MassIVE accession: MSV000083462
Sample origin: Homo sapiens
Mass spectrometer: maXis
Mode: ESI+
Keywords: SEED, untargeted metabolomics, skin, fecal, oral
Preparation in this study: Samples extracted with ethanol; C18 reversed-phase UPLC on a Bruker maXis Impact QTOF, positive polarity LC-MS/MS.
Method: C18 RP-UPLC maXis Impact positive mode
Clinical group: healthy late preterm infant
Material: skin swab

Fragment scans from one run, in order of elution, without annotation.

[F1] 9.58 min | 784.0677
Dominant (above 70% of base peak)	117.0912 / 447.2956 / 563.3814
Major (30-70%)	157.1115 / 175.1358 / 186.1249 / 233.1808 / 448.3018 / 505.3327 / 506.3384 / 564.3933 / 619.4125 / 621.4187 / 622.4235 / 679.4712 / 726.1870 / 737.5071 / 738.5182

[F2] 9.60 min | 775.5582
Dominant (above 70% of base peak)	117.0915 / 389.2556 / 447.2959 / 505.3414 / 563.3849 / 621.4267
Major (30-70%)	115.0763 / 157.1066 / 175.1365 / 186.1273 / 233.1786 / 331.2138 / 448.3053 / 622.4329 / 679.4696 / 737.5116
Minor (10-30%)	99.0817 / 445.2777 / 506.3394 / 564.3815 / 619.4113 / 680.4792

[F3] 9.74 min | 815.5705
Dominant (above 70% of base peak)	815.5693
Trace (below 10%)	186.1259 / 337.1014 / 338.1191 / 389.2582 / 447.3006

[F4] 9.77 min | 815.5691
Dominant (above 70% of base peak)	815.5679
Trace (below 10%)	99.0822 / 115.0766 / 117.0905 / 157.1077 / 175.1355 / 186.1241 / 337.1088 / 447.2894 / 505.3364 / 563.3806 / 621.4244 / 679.4661 / 738.5281 / 795.5573

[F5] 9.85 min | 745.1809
Dominant (above 70% of base peak)	744.8526 / 745.1873 / 745.5186
Trace (below 10%)	744.5161

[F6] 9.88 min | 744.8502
Dominant (above 70% of base peak)	744.8503
Trace (below 10%)	380.2498 / 409.2755 / 447.2950 / 467.3079 / 525.8612

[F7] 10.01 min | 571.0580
Dominant (above 70% of base peak)	571.0558
Trace (below 10%)	155.0812 / 174.0729 / 175.0702 / 204.0940 / 249.0640 / 568.4943

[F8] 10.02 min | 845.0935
Dominant (above 70% of base peak)	845.0909
Minor (10-30%)	843.5854
Trace (below 10%)	117.0918 / 157.1022 / 331.2101 / 389.2524 / 563.3838 / 679.4746

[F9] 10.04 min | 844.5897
Dominant (above 70% of base peak)	844.5894
Trace (below 10%)	186.1288 / 233.1752 / 447.2954 / 505.3409 / 563.3824 / 679.4708

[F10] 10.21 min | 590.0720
Dominant (above 70% of base peak)	590.0693
Trace (below 10%)	174.0748 / 203.0926 / 204.0932 / 249.0643 / 365.1483 / 447.3064 / 539.2823

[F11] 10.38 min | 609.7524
Dominant (above 70% of base peak)	609.7522
Trace (below 10%)	203.0944 / 232.1169 / 233.1176 / 350.7241 / 365.1448 / 389.2600 / 438.2892 / 447.2937 / 563.3787

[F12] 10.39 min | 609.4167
Dominant (above 70% of base peak)	609.4181
Trace (below 10%)	155.0780 / 203.0935 / 204.0924 / 249.0637 / 389.2543 / 447.2957 / 505.3404 / 563.3799

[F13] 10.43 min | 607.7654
Dominant (above 70% of base peak)	155.0807 / 174.0716 / 203.0922 / 232.1162
Major (30-70%)	157.1047 / 175.1331 / 204.0937 / 249.0636 / 261.1392 / 307.1066 / 389.2492 / 447.2994 / 467.3150 / 506.3416 / 539.2678 / 605.4511

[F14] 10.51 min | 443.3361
Dominant (above 70% of base peak)	443.3357
Trace (below 10%)	133.9768

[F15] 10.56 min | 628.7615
Dominant (above 70% of base peak)	628.7626
Trace (below 10%)	232.1124 / 268.8770 / 286.8875

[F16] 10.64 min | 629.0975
Dominant (above 70% of base peak)	629.0966
Trace (below 10%)	87.0444 / 155.0779 / 174.0714 / 175.1351 / 186.1262 / 203.0930 / 249.0695 / 261.1392 / 286.8821 / 331.2054 / 351.2259 / 389.2605 / 409.2751 / 438.2958 / 447.3032 / 467.3105 / 496.3368 / 496.8340 / 505.3372 / 563.3789 / 621.4230

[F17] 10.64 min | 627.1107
Dominant (above 70% of base peak)	624.0388
Minor (10-30%)	203.0930 / 447.3000 / 505.3393 / 542.0123 / 563.3879 / 623.0367 / 625.0352
Trace (below 10%)	117.0923 / 174.0743 / 232.1162 / 233.1154 / 351.2323 / 389.2507 / 409.2707 / 438.2928 / 438.7957 / 467.8113 / 496.3393 / 525.3518 / 621.4260 / 624.3749

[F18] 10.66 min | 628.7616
Dominant (above 70% of base peak)	628.7638
Trace (below 10%)	117.0923 / 155.0796 / 174.0716 / 203.0940 / 232.1154 / 233.1113 / 313.2029 / 365.1487 / 380.2503 / 389.2560 / 409.2684 / 438.2827 / 447.2961 / 467.3118 / 467.8147 / 496.3370 / 505.3388 / 563.3729 / 564.3806 / 597.3099 / 621.4180

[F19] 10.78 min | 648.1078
Dominant (above 70% of base peak)	648.1085
Major (30-70%)	337.1062
Trace (below 10%)	338.1113 / 505.3343

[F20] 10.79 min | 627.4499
Dominant (above 70% of base peak)	624.0356
Minor (10-30%)	542.0213 / 624.3859
Trace (below 10%)	87.0447 / 117.0940 / 174.0709 / 175.1316 / 233.1115 / 409.2566 / 563.3742 / 621.4267 / 623.0346 / 624.9724 / 625.0381 / 625.3046

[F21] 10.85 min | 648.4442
Dominant (above 70% of base peak)	648.4439
Minor (10-30%)	337.1064
Trace (below 10%)	115.0738 / 117.0930 / 175.1316 / 232.1129 / 313.1980 / 331.2144 / 380.2471 / 389.2538 / 409.2673 / 438.2920 / 438.7927 / 447.2963 / 467.3127 / 496.8383 / 505.3389 / 525.3613 / 563.3746 / 564.3810 / 621.4155 / 622.4236

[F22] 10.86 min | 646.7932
Dominant (above 70% of base peak)	337.1060
Minor (10-30%)	117.0904 / 175.0708 / 261.1335 / 313.1996 / 380.2552 / 389.2540 / 409.2674 / 438.2899 / 438.7885 / 447.2949 / 467.3106 / 467.8151 / 505.3335 / 525.3522 / 563.3846 / 621.4149 / 622.4165
Trace (below 10%)	174.0738 / 338.1132 / 496.3338 / 497.3286

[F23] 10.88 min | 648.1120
Dominant (above 70% of base peak)	648.1096
Minor (10-30%)	337.1089
Trace (below 10%)	117.0915 / 186.1258 / 232.1167 / 338.1083 / 351.2253 / 351.7279 / 371.2442 / 380.2481 / 389.2556 / 409.2721 / 438.2936 / 439.2916 / 447.2984 / 448.3028 / 467.3138 / 496.3328 / 505.3394 / 525.3501 / 563.3813 / 621.4266

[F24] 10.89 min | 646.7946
Dominant (above 70% of base peak)	337.1078
Major (30-70%)	389.2570 / 447.2972 / 467.3109 / 563.3733 / 621.4183
Minor (10-30%)	155.0785 / 175.1360 / 186.1281 / 203.0930 / 232.1178 / 290.1598 / 371.2396 / 380.2516 / 409.2690 / 409.7681 / 429.2879 / 438.2878 / 438.7922 / 496.3356 / 505.3315 / 564.3806

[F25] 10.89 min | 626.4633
Dominant (above 70% of base peak)	623.0347
Minor (10-30%)	541.0119 / 624.0376
Trace (below 10%)	87.0436 / 99.0807 / 108.0868 / 117.0908 / 157.1187 / 175.1346 / 393.9781 / 394.9691 / 414.9828 / 456.9929 / 475.9944 / 477.9915 / 478.9952 / 540.0076 / 542.0107 / 559.0230 / 622.0302 / 623.3777 / 624.3781

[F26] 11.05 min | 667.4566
Dominant (above 70% of base peak)	667.4556
Trace (below 10%)	186.1261 / 351.2236 / 380.2557 / 409.2734 / 438.2864 / 447.2928 / 467.8143 / 505.3334 / 563.3688

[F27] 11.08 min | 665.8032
Dominant (above 70% of base peak)	117.0913 / 380.2473 / 409.2687 / 447.2983
Major (30-70%)	157.1029 / 389.2463 / 409.7731 / 438.2888 / 467.3077 / 496.3312 / 505.3438 / 554.3807 / 563.3759 / 621.4265 / 663.4745
Minor (10-30%)	331.2120 / 351.2265 / 438.7903 / 448.2976 / 467.8104 / 506.3448 / 619.4122

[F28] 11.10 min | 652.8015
Dominant (above 70% of base peak)	337.1067
Minor (10-30%)	87.0456 / 108.0859 / 117.0908 / 338.1114 / 649.4550
Trace (below 10%)	137.1078 / 175.1328 / 233.1756 / 291.2209 / 389.2567 / 447.2891 / 621.4175

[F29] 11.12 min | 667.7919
Dominant (above 70% of base peak)	667.7906
Trace (below 10%)	186.1246 / 351.2240 / 371.2418 / 380.2469 / 380.7532 / 389.2532 / 409.2654 / 409.7693 / 438.2871 / 438.7994 / 447.2969 / 467.3103 / 467.8133 / 496.3410 / 496.8307 / 505.3344 / 525.3539 / 525.8545 / 554.3691 / 563.3806 / 621.4218

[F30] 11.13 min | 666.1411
Dominant (above 70% of base peak)	447.2950 / 621.4185
Major (30-70%)	233.1756 / 371.2453 / 380.2472 / 380.7493 / 389.2521 / 409.2638 / 438.2934 / 438.7988 / 448.2995 / 467.3111 / 496.3379 / 505.3366 / 563.3854
Minor (10-30%)	157.0995 / 174.0723 / 186.1238 / 313.1974 / 342.2238 / 351.2266 / 467.8092

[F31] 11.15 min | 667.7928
Dominant (above 70% of base peak)	667.7911
Trace (below 10%)	117.0920 / 175.1326 / 186.1247 / 233.1772 / 313.1988 / 322.2042 / 351.2304 / 380.2485 / 389.2559 / 409.2708 / 409.7697 / 438.2874 / 438.7910 / 447.2974 / 467.3150 / 467.8130 / 496.3346 / 505.3367 / 506.3409 / 563.3755 / 621.4248

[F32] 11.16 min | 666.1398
Dominant (above 70% of base peak)	380.2478 / 409.2683 / 447.2931 / 467.3115 / 496.3348 / 505.3377 / 621.4186
Major (30-70%)	115.0717 / 117.0912 / 186.1240 / 331.2098 / 380.7528 / 389.2515 / 409.7677 / 438.2891 / 438.7896 / 467.8178 / 496.8348 / 525.3573 / 563.3832
Minor (10-30%)	175.1336 / 525.8519

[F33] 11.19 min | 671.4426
Dominant (above 70% of base peak)	667.7925 / 668.1249
Major (30-70%)	668.4591
Minor (10-30%)	667.4570 / 668.7979
Trace (below 10%)	209.0244 / 268.8769 / 286.8864 / 288.8782 / 307.1046 / 505.3434 / 667.9355 / 667.9804 / 669.1263 / 669.3409 / 669.4503 / 669.9180

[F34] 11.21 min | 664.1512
Dominant (above 70% of base peak)	117.0909 / 409.2689 / 438.2893 / 447.2980 / 467.3122 / 505.3399
Major (30-70%)	313.1998 / 331.2103 / 351.2325 / 380.2463 / 380.7523 / 389.2547 / 409.7737 / 438.7997 / 439.2998 / 467.8112 / 496.3315 / 496.8374 / 497.3338 / 525.3612 / 563.3763 / 621.4257

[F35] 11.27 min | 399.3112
Dominant (above 70% of base peak)	399.3101
Minor (10-30%)	352.6812 / 353.1845
Trace (below 10%)	115.9634 / 353.6763

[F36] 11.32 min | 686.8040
Dominant (above 70% of base peak)	686.8027
Trace (below 10%)	117.0927 / 313.1992 / 371.2389 / 380.2483 / 389.2472 / 409.2704 / 438.2791 / 447.2927 / 505.3277 / 525.3566 / 621.4232 / 679.4645 / 680.4656

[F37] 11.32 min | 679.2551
Dominant (above 70% of base peak)	365.1369
Major (30-70%)	337.1073
Minor (10-30%)	366.1415 / 677.4515
Trace (below 10%)	117.0944 / 288.8795 / 338.1150 / 351.2251 / 371.2380 / 379.2427 / 380.2426 / 409.2708 / 409.7702 / 437.2892 / 438.2871 / 447.2907 / 467.8172 / 496.3229 / 554.3729 / 676.7860 / 677.1240

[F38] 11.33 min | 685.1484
Dominant (above 70% of base peak)	337.1039 / 467.3116 / 525.3510 / 525.8538 / 621.4174
Major (30-70%)	157.1214 / 389.2612 / 409.2729 / 409.7660 / 410.2630 / 438.2899 / 505.3319 / 524.3430 / 563.3746 / 679.4703

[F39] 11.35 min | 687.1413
Dominant (above 70% of base peak)	687.1374
Trace (below 10%)	186.1223 / 215.1478 / 244.1708 / 337.1063 / 351.7252 / 380.2434 / 389.2581 / 409.2694 / 438.2855 / 438.7847 / 447.2912 / 467.3105 / 467.8081 / 496.3347 / 496.8350 / 505.3396 / 525.3538 / 545.3676 / 554.8864 / 621.4184 / 679.4621

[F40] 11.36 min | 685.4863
Dominant (above 70% of base peak)	438.2909 / 447.2947
Major (30-70%)	117.0893 / 175.1347 / 337.1053 / 467.3100 / 496.3305 / 505.3405 / 554.3901 / 621.4164 / 679.4602
Minor (10-30%)	313.2000 / 371.2411 / 379.2422 / 380.2407 / 389.2636 / 409.2654 / 467.8139 / 468.3157 / 497.3372 / 545.3701 / 563.3805

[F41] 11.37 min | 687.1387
Dominant (above 70% of base peak)	687.1381
Trace (below 10%)	117.0903 / 175.1338 / 371.2436 / 380.2456 / 389.2533 / 409.2705 / 409.7735 / 438.2886 / 438.7907 / 447.2927 / 467.3138 / 467.8128 / 496.3293 / 496.8337 / 505.3326 / 525.3578 / 563.3860 / 612.4161 / 621.4153 / 679.4583 / 680.4702

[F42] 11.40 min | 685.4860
Dominant (above 70% of base peak)	186.1265 / 389.2529 / 409.2689 / 438.2870 / 447.2883 / 505.3362
Major (30-70%)	99.0800 / 155.0804 / 175.1347 / 351.2269 / 380.2509 / 409.7668 / 438.7914 / 467.3094 / 467.8186 / 496.3309 / 496.8373 / 525.3530 / 554.3774 / 563.3806 / 621.4232 / 679.4648

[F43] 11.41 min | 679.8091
Dominant (above 70% of base peak)	365.1372
Major (30-70%)	337.1081
Minor (10-30%)	117.0907 / 233.1742 / 338.1142 / 366.1385 / 389.2500 / 409.2675 / 438.2882 / 447.2984 / 467.3115 / 496.3314 / 505.3358 / 525.3549 / 563.3787 / 677.4097
Trace (below 10%)	157.1053 / 186.1244 / 331.2160 / 438.7953 / 496.8366 / 621.4226

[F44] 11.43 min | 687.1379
Dominant (above 70% of base peak)	687.1385
Trace (below 10%)	117.0896 / 331.2100 / 351.2262 / 371.2447 / 380.2455 / 389.2528 / 409.2703 / 409.7692 / 438.2885 / 447.2940 / 467.3131 / 467.8148 / 496.3295 / 503.3195 / 505.3335 / 554.3776 / 563.3783 / 621.4240 / 622.4203 / 679.4650 / 680.4694

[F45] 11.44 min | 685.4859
Dominant (above 70% of base peak)	380.2445 / 389.2545 / 409.2687 / 438.2914 / 447.2937 / 467.3139 / 505.3415 / 525.3540 / 679.4652
Major (30-70%)	273.1927 / 351.2256 / 371.2455 / 380.7495 / 409.7695 / 438.7921 / 448.2936 / 467.8128 / 496.3280 / 496.8321 / 554.3659 / 563.3802 / 621.4213

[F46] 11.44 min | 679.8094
Dominant (above 70% of base peak)	365.1378
Major (30-70%)	337.1062 / 409.2683 / 447.2954 / 467.3084 / 496.3319
Minor (10-30%)	117.0912 / 175.1335 / 186.1224 / 313.2024 / 351.2207 / 366.1387 / 371.2428 / 380.2468 / 389.2505 / 409.7721 / 438.2927 / 438.7899 / 505.3384 / 525.3513 / 563.3760 / 677.4164

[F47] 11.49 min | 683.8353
Dominant (above 70% of base peak)	409.2663 / 438.2881 / 447.2968 / 467.3102
Major (30-70%)	117.0908 / 186.1250 / 313.1985 / 331.2121 / 351.2284 / 380.2456 / 389.2497 / 438.7909 / 467.8095 / 496.3308 / 505.3344 / 525.3525 / 525.8575 / 554.3701 / 563.3777 / 621.4203 / 679.4652
Minor (10-30%)	371.2388

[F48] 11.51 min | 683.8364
Dominant (above 70% of base peak)	409.2724 / 438.2921 / 447.2937 / 467.3110 / 496.3313 / 679.4647
Major (30-70%)	117.0891 / 175.1336 / 365.1385 / 371.2409 / 380.2491 / 389.2515 / 409.7739 / 438.7890 / 467.8148 / 496.8342 / 505.3348 / 525.3477 / 525.8597 / 563.3792 / 612.4185 / 621.4177

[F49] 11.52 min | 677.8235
Dominant (above 70% of base peak)	365.1349
Major (30-70%)	337.1019
Minor (10-30%)	117.0927 / 175.1333 / 186.1257 / 338.1036 / 366.1377 / 380.2455 / 380.7484 / 389.2549 / 409.2655 / 438.2863 / 447.2921 / 467.3138 / 467.8102 / 496.3281 / 505.3380 / 525.3568
Trace (below 10%)	288.8844 / 409.7703 / 438.7886 / 496.8366

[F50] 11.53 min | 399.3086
Dominant (above 70% of base peak)	399.3099
Minor (10-30%)	115.9629
Trace (below 10%)	116.9742

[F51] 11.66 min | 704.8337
Dominant (above 70% of base peak)	365.1371
Minor (10-30%)	117.0909 / 233.1779 / 313.1988 / 342.2222 / 351.2235 / 371.2382 / 380.2474 / 408.2594 / 409.2721 / 438.7898 / 467.3099 / 467.8174 / 496.3289 / 496.8258 / 505.3343 / 525.3545 / 525.8558 / 554.3739 / 563.3846 / 679.4652
Trace (below 10%)	438.2888

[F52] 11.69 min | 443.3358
Dominant (above 70% of base peak)	443.3365
Trace (below 10%)	333.1107 / 389.1792

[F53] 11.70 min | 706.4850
Dominant (above 70% of base peak)	706.4861
Minor (10-30%)	365.1378
Trace (below 10%)	117.0911 / 186.1270 / 366.1418 / 380.2425 / 389.2482 / 409.2679 / 409.7744 / 438.2874 / 438.7895 / 447.2958 / 467.3045 / 467.8072 / 496.3345 / 505.3470 / 525.3542 / 525.8450 / 563.3795 / 621.4343 / 622.4246 / 679.4598

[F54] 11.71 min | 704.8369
Dominant (above 70% of base peak)	365.1371
Major (30-70%)	117.0904 / 409.2692 / 438.2903 / 447.2985 / 467.3142 / 505.3389 / 525.3506 / 621.4250
Minor (10-30%)	351.2300 / 366.1409 / 371.2409 / 380.2504 / 389.2503 / 409.7743 / 496.3401 / 496.8310 / 524.3408 / 554.3749 / 563.3815 / 622.4261 / 679.4561

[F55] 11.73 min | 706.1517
Dominant (above 70% of base peak)	706.1509
Minor (10-30%)	365.1354
Trace (below 10%)	117.0921 / 175.1347 / 186.1237 / 313.1968 / 380.2466 / 389.2467 / 409.2693 / 409.7673 / 438.2898 / 438.7947 / 447.2985 / 467.3104 / 496.3337 / 496.8371 / 505.3313 / 525.3472 / 525.8521 / 563.3719 / 621.4163 / 679.4581

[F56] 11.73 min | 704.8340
Dominant (above 70% of base peak)	365.1383
Major (30-70%)	380.2481 / 389.2531 / 409.2678 / 438.2948 / 447.2956 / 467.3046 / 467.8153 / 496.3299 / 505.3391 / 525.3541 / 563.3807 / 621.4210 / 679.4596 / 680.4611
Minor (10-30%)	117.0904 / 175.1334 / 313.1995 / 351.2237 / 371.2418 / 438.7910 / 439.2917

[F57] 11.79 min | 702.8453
Dominant (above 70% of base peak)	380.2486 / 409.2697 / 438.2886 / 447.2925 / 467.3099 / 679.4639
Major (30-70%)	117.0901 / 351.2241 / 365.1359 / 371.2422 / 380.7466 / 389.2519 / 438.7894 / 439.2974 / 467.8102 / 496.3258 / 496.8289 / 505.3335 / 525.3566 / 554.3753 / 563.3773 / 621.4187

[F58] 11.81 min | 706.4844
Dominant (above 70% of base peak)	706.4847
Trace (below 10%)	273.1879 / 351.2264 / 365.1345 / 371.2434 / 380.2476 / 389.2543 / 409.2690 / 409.7669 / 438.2878 / 438.7924 / 447.2957 / 467.3109 / 467.8079 / 496.3308 / 496.8435 / 505.3360 / 525.3532 / 563.3751 / 621.4182 / 679.4612 / 680.4666

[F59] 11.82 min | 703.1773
Dominant (above 70% of base peak)	365.1347 / 380.2489 / 438.2866 / 447.2926 / 467.3091 / 467.8105 / 505.3334 / 621.4205
Major (30-70%)	117.0912 / 175.1360 / 186.1262 / 371.2444 / 389.2524 / 409.2644 / 409.7687 / 438.7893 / 496.3271 / 525.3503 / 554.3711 / 554.8721 / 563.3762 / 679.4599

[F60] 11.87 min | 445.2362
Dominant (above 70% of base peak)	443.3363
Minor (10-30%)	445.2404
Trace (below 10%)	259.0359 / 315.0766 / 333.1105 / 389.1738 / 399.2458

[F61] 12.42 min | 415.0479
Dominant (above 70% of base peak)	149.0592
Minor (10-30%)	105.0323 / 212.9847 / 238.9999 / 283.0263
Trace (below 10%)	106.0355 / 150.0641 / 150.9859 / 151.0707 / 168.9938 / 177.0003 / 194.9727 / 195.0105 / 220.9880 / 230.9955 / 240.0014 / 257.0092 / 265.0167 / 267.0006 / 281.0315 / 284.0289 / 415.0504
